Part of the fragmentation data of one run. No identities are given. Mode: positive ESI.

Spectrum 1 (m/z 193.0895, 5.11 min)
m/z: 93.070, 123.092, 129.021, 129.091
intensity: 59, 759, 20, 1000

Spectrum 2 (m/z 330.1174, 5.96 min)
m/z: 86.096, 103.116, 298.090, 312.104, 330.116
intensity: 32, 23, 237, 194, 1000

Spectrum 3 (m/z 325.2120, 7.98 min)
m/z: 97.076, 100.966, 211.108, 211.144, 325.212
intensity: 32, 7, 30, 135, 1000

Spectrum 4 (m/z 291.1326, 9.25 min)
m/z: 124.039, 138.055, 180.102, 219.041, 291.129
intensity: 1000, 33, 427, 49, 12

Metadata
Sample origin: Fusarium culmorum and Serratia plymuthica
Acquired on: Q-Exactive
Preparation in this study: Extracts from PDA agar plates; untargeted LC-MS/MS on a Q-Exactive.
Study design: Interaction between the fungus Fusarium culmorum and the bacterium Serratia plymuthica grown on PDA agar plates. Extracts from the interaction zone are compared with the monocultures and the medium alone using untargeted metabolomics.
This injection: medium: PDA agar; treatment: co-culture interaction zone
Study: Fusarium - Serratia Interaction
Accession: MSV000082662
